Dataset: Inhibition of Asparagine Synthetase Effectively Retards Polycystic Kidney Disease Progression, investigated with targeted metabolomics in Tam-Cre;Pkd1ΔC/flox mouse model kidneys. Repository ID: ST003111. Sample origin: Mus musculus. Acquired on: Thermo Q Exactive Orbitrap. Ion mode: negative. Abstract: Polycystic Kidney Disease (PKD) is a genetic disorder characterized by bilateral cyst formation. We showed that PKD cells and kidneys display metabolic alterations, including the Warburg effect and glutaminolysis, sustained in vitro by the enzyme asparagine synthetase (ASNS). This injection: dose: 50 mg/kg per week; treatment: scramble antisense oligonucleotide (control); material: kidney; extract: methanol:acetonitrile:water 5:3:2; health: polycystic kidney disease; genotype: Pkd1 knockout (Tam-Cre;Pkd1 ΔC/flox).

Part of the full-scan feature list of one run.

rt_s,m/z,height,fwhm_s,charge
225,187.098,2.3e5,4,-
225,90.059,2.2e5,1,-
225,115.040,2.2e5,7,-
225,524.278,2.0e5,3,-
225,273.098,2.0e5,5,-
225,84.948,1.9e5,2,-
225,121.030,1.7e5,4,-
225,127.040,1.6e5,2,-
225,714.509,1.5e5,2,1
225,419.320,1.5e5,2,-
225,229.072,1.5e5,4,-
225,271.119,1.4e5,2,-
225,845.567,1.4e5,3,-
225,229.108,1.4e5,3,-
225,760.513,1.3e5,2,-
225,215.056,1.3e5,8,-
225,82.057,1.2e5,2,-
225,885.549,1.1e5,2,1
225,243.124,1.1e5,3,-
225,563.417,1.1e5,2,-
225,306.197,1.1e5,2,-
225,389.296,1.0e5,4,-
225,832.513,9.7e4,2,-
225,761.534,9.6e4,4,-
225,306.040,8.9e4,2,-
225,132.030,8.8e4,2,-
225,889.579,8.5e4,4,-
225,227.093,8.3e4,4,-
225,817.480,8.2e4,2,-
225,227.202,8.2e4,18,-
225,405.304,8.1e4,2,-
225,257.139,7.5e4,3,-
225,528.273,7.5e4,4,-
225,758.498,7.5e4,1,-
225,315.145,7.2e4,4,-
225,389.330,6.8e4,3,-
225,245.139,6.6e4,3,-
225,223.028,6.4e4,3,-
225,113.061,6.3e4,8,-
225,842.592,6.6e5,2,1
225,299.099,5.6e5,6,-
225,854.592,5.2e5,2,1
225,473.385,4.3e5,5,-
225,874.491,4.1e5,3,1
225,864.576,3.8e5,2,1
225,828.576,3.3e5,2,1
225,820.564,2.8e5,3,1
225,892.607,2.4e5,2,1
225,389.292,2.3e5,5,-
225,617.482,2.2e5,4,-
225,745.550,1.8e5,4,1
225,134.047,1.6e5,4,-
225,850.561,1.6e5,2,1
225,175.933,1.3e5,1,-
225,792.576,1.3e5,2,-
225,840.576,1.3e5,2,1
225,794.549,1.2e5,2,-
225,770.513,1.2e5,2,-
225,742.538,1.2e5,2,-
225,383.317,1.2e5,3,-
225,93.846,1.2e5,2,-
225,106.041,9.9e4,2,-
225,760.492,9.5e4,3,-
225,297.244,9.3e4,3,-
225,688.582,8.5e4,4,-
225,824.544,8.3e4,2,-
225,85.059,8.1e4,2,-
225,927.525,8.0e4,4,-
225,786.508,7.9e4,5,-
225,852.575,7.8e4,1,-
225,819.551,7.6e4,2,-
225,417.322,7.5e4,5,-
225,313.079,7.3e4,2,-
225,113.024,7.1e4,3,-
225,403.289,7.0e4,6,-
225,313.114,6.5e4,5,-
225,202.072,6.4e4,1,-
225,125.899,6.3e4,8,-
226,759.566,5.0e5,4,1
226,90.731,1.5e5,2,-
226,579.357,1.5e5,4,-
226,687.579,1.2e5,4,-
226,878.592,1.0e5,2,-
226,90.843,7.6e4,2,-
226,858.623,7.0e4,2,-
226,171.048,6.5e4,16,-
226,422.328,3.8e5,2,1
226,411.170,1.5e5,2,-
226,888.575,1.1e5,3,-
226,654.341,7.7e4,1,-
226,576.331,6.7e4,2,-
226,500.278,9.3e4,3,-
227,153.869,1.7e5,2,-
227,155.866,1.3e5,2,-
227,582.378,1.2e5,5,1
227,160.936,4.8e5,2,-
227,347.003,1.0e5,2,-
227,144.923,9.4e4,3,-
227,127.001,7.4e5,2,-
227,588.331,3.7e5,1,1
227,234.976,2.7e5,2,-
227,123.902,1.9e5,6,-
227,554.346,1.3e5,4,1
227,236.971,1.1e5,1,-
227,552.331,9.2e4,1,-
227,235.974,8.7e4,2,-
227,201.113,8.6e4,6,-
227,217.003,8.2e4,1,-
227,136.863,7.0e4,2,-
227,316.116,6.9e4,2,-
227,156.991,1.8e5,4,-
227,253.217,8.3e4,7,-
227,229.145,6.6e4,6,-
228,612.331,6.2e5,1,1
228,171.103,3.2e5,2,1
228,568.362,2.0e5,3,1
228,162.931,1.9e5,1,-
228,119.035,1.6e5,14,-
228,484.364,1.2e5,4,1
228,69.594,8.4e4,1,-
228,243.160,8.0e4,2,-
228,173.118,7.5e4,6,-
228,343.995,6.4e4,2,-
228,122.970,5.8e5,1,-
228,118.924,3.5e5,1,-
228,280.866,2.5e5,1,-
228,242.176,2.3e5,1,-
228,180.941,1.5e5,1,-
228,185.118,1.1e5,3,-
228,318.885,8.7e4,1,-
228,526.315,8.4e4,1,-
228,125.900,7.7e4,8,-
228,278.870,5.9e5,2,-
228,96.960,5.0e5,2,-
228,356.847,4.0e5,1,1
228,103.004,2.8e5,3,-
228,416.814,2.3e5,1,1
228,238.912,1.8e5,2,-
228,240.908,1.8e5,2,-
228,176.949,1.4e5,2,-
228,279.870,1.2e5,1,-
228,436.821,9.7e4,1,-
228,292.899,7.2e4,1,-
228,98.972,4.8e5,2,-
228,277.874,4.1e5,2,-
228,354.852,3.0e5,2,1
228,281.249,2.2e5,4,-
228,88.988,2.0e5,5,-
228,213.150,1.7e5,1,-
228,96.976,1.5e5,3,-
228,178.945,1.4e5,2,-
228,199.170,1.3e5,2,-
228,236.916,9.1e4,1,-
228,156.997,8.3e4,2,-
228,592.326,7.4e4,1,-
228,133.014,7.4e4,4,-
228,346.056,6.4e4,4,-
228,311.169,6.2e4,2,-
229,199.897,2.2e5,2,-
229,143.108,9.9e4,3,-
229,352.856,8.3e4,2,-
229,630.341,7.1e4,1,-
229,204.904,6.9e4,2,-
229,132.900,2.2e5,10,-
229,156.895,1.9e5,17,-
229,172.958,1.6e5,19,-
229,274.879,1.6e5,4,-
229,161.894,1.2e5,25,-
229,197.901,1.1e5,4,-
229,676.419,6.4e4,2,-
229,162.893,3.5e5,32,-
229,157.123,3.5e5,2,1
229,238.870,1.6e5,18,-
229,482.349,1.3e5,2,1
229,234.872,1.3e5,18,-
229,242.873,9.1e4,18,-
229,575.104,6.4e4,2,1
230,594.341,5.1e5,1,-
230,160.893,2.3e5,33,-
230,240.871,2.2e5,18,-
230,159.894,2.1e5,29,-
230,279.233,1.9e5,3,1
230,316.890,1.7e5,18,1
230,164.896,1.3e5,37,-
230,158.893,1.3e5,6,-
230,237.871,1.4e5,18,-
230,239.871,7.5e4,19,-
230,171.139,2.7e5,2,1
230,191.020,1.2e5,5,-
230,818.555,8.7e4,4,1
230,564.331,3.9e5,2,1
230,588.331,3.7e5,2,1
230,552.331,3.1e5,2,1
230,608.357,2.2e5,1,1
230,538.315,1.0e5,2,1
230,636.261,8.6e4,2,1
230,271.228,8.1e4,3,-
231,634.373,3.3e5,1,1
231,580.326,2.9e5,2,1
231,604.326,2.1e5,2,1
231,378.241,1.9e5,2,1
231,342.247,9.5e4,6,-
231,236.870,8.4e4,18,-
231,269.212,1.0e5,4,-
231,185.155,8.7e4,2,-
231,580.363,3.1e5,1,1
232,118.927,2.1e5,5,-
232,339.003,1.2e5,8,1
232,196.910,7.2e4,10,-
232,648.389,1.1e5,1,-
232,96.970,2.6e5,19,-
232,192.911,2.9e5,4,-
233,176.895,9.0e4,8,-
233,272.883,5.8e5,7,-
234,192.911,2.7e5,5,-
234,620.393,1.3e5,2,1
234,218.852,1.8e5,14,-
234,273.883,1.2e5,7,1
234,217.854,7.1e5,8,-
234,292.837,4.4e5,12,-
234,296.829,2.5e5,12,1
234,118.927,2.2e5,15,-
234,674.404,1.1e5,1,1
234,594.342,7.9e4,2,1
235,106.041,1.9e5,1,-
235,115.051,1.3e5,10,-
235,276.820,6.4e4,12,-
235,94.981,6.0e5,16,-
235,83.025,2.5e5,8,-
235,114.934,3.5e5,3,-
235,372.808,2.2e5,11,1
236,293.837,7.3e4,12,1
236,196.895,8.6e4,15,-
236,339.796,1.3e5,18,-
237,114.934,3.3e5,2,-
237,195.906,4.8e5,2,-
237,161.100,1.2e5,14,1
237,334.797,1.9e5,18,-
238,234.820,1.1e5,7,-
238,256.846,3.8e5,15,-
238,340.796,3.0e5,17,1
238,83.025,3.0e5,2,-
238,336.796,1.2e5,17,-
238,318.778,6.2e4,10,-
239,126.965,4.9e5,13,-
239,337.797,2.1e5,17,-
239,272.820,7.6e4,14,1
239,217.854,6.4e5,7,-
239,214.859,3.2e5,15,-
239,338.795,2.3e5,18,-
239,342.798,1.1e5,17,-
239,316.779,6.7e5,10,1
240,257.846,9.0e4,14,-
241,117.929,6.6e5,5,-
241,394.756,9.3e4,9,-
241,114.934,3.0e5,5,-
241,314.785,1.1e5,10,-
241,338.761,7.0e4,13,-
241,98.025,1.1e5,14,-
242,109.041,1.2e5,6,-
243,156.921,1.1e5,15,-
244,89.024,1.9e5,2,-
244,74.025,2.0e5,17,-
245,158.893,9.4e4,29,-
246,89.024,1.9e5,7,-
246,109.041,1.3e5,2,-
246,117.929,5.3e5,3,-
246,106.041,4.1e5,8,1
246,192.911,1.7e5,6,-
246,97.041,1.2e5,9,-
247,94.981,4.3e5,6,-
248,109.041,1.8e5,3,-
248,352.945,6.5e4,8,-
248,114.934,2.0e5,2,-
248,195.906,5.0e5,11,-
249,127.001,5.7e5,7,-
249,181.009,1.4e5,2,-
249,112.986,1.3e5,2,-
249,270.942,1.1e5,9,-
249,176.984,8.4e4,8,-
249,228.932,6.9e4,5,-
249,99.006,3.2e5,8,-
249,204.971,2.0e5,8,-
249,100.986,1.0e5,9,-
249,84.991,1.3e5,5,-
249,246.981,9.8e4,11,-
249,310.935,8.7e4,7,-
249,162.960,8.5e4,8,-
249,121.030,7.8e4,2,-
249,286.974,7.1e4,11,-
250,80.917,4.1e5,1,-
251,114.934,1.9e5,7,-
252,121.030,8.0e4,2,-
252,117.929,4.3e5,4,-
252,80.917,4.0e5,2,-
252,94.981,3.9e5,15,-
252,126.965,4.4e5,3,-
252,109.041,1.9e5,4,-
252,89.024,1.7e5,2,-
252,114.934,1.7e5,1,-
253,106.041,3.8e5,3,-
253,121.030,7.8e4,1,-
254,121.030,8.6e4,1,-
255,126.965,4.5e5,1,-
255,97.041,1.8e5,9,-
255,161.894,8.8e4,25,-
255,127.001,3.2e5,2,-
255,95.025,1.0e5,9,-
255,89.024,1.7e5,6,-
256,80.917,4.2e5,5,-
256,117.929,3.7e5,1,-
256,74.025,2.5e5,10,-
258,117.929,3.7e5,2,-
258,127.001,3.1e5,2,-
258,106.041,3.9e5,13,-
258,109.041,2.1e5,1,-
258,97.041,1.9e5,4,-
258,195.906,3.2e5,5,-
259,117.929,3.5e5,4,-
259,74.025,2.5e5,2,-
260,126.965,4.5e5,2,-
260,78.919,4.0e5,8,-
260,80.917,4.0e5,3,-
261,109.041,2.1e5,2,-
261,116.035,7.4e4,11,-
261,97.041,2.1e5,9,-
261,151.040,1.3e5,59,-
261,95.025,1.1e5,9,-
261,122.036,6.5e4,3,-
262,98.025,2.5e5,16,-
262,99.020,1.4e5,12,-
262,89.024,1.9e5,4,-
262,101.024,1.1e5,30,-
262,72.009,1.1e5,14,-
262,121.030,8.0e4,2,-
262,195.906,3.2e5,1,-
263,109.041,2.4e5,4,-
264,141.017,7.1e5,5,-
264,114.934,1.5e5,2,-
264,117.929,3.5e5,4,-
264,127.001,2.9e5,1,-
265,68.014,3.3e5,34,1
265,74.025,2.8e5,7,-
265,126.965,4.6e5,5,-
266,80.917,4.3e5,6,-
266,127.001,2.9e5,2,-
266,117.929,3.5e5,1,-
266,195.906,2.9e5,3,-
266,72.009,1.3e5,4,-
267,141.017,6.6e5,7,-
267,127.001,2.7e5,4,-
267,132.923,1.6e5,23,-
267,114.934,1.5e5,11,-
267,78.919,4.1e5,3,-
267,126.965,4.5e5,3,-
268,80.917,4.1e5,2,-
268,74.025,2.7e5,3,-
268,159.894,1.1e5,17,-
269,106.041,2.2e5,5,-
269,121.030,8.3e4,3,-
269,65.015,1.6e5,43,-
269,107.025,6.4e4,5,-
269,95.025,1.1e5,31,-
270,89.024,1.9e5,12,-
270,109.041,1.8e5,3,-
270,116.035,8.5e4,13,-
270,80.917,4.3e5,4,-
270,195.906,2.7e5,4,-
270,72.009,1.3e5,4,-
271,127.001,2.8e5,4,-
271,126.965,4.8e5,4,-
272,121.030,8.4e4,2,-
273,80.917,4.3e5,2,-
273,117.929,3.0e5,2,-
273,74.025,3.0e5,4,-
273,126.965,4.6e5,2,-
274,75.009,2.8e5,14,-
274,195.906,2.5e5,2,-
274,85.004,1.2e5,15,-
275,126.965,4.6e5,1,-
275,117.929,3.2e5,3,-
275,121.030,8.2e4,2,-
275,74.025,3.0e5,4,1
276,80.917,4.2e5,2,-
276,99.020,1.5e5,14,-
276,69.009,1.1e5,18,-
276,86.025,1.8e5,30,-
276,132.923,1.6e5,1,-
276,85.004,1.2e5,3,-
277,98.025,3.1e5,5,-
277,75.009,3.0e5,2,-
277,89.024,1.8e5,2,-
277,121.030,8.3e4,2,-
277,195.906,2.4e5,2,-
277,141.017,5.7e5,2,-
277,117.929,3.0e5,3,-
277,127.001,2.5e5,1,-
278,80.917,4.2e5,2,-
278,74.025,3.0e5,2,-
278,97.041,2.0e5,1,-
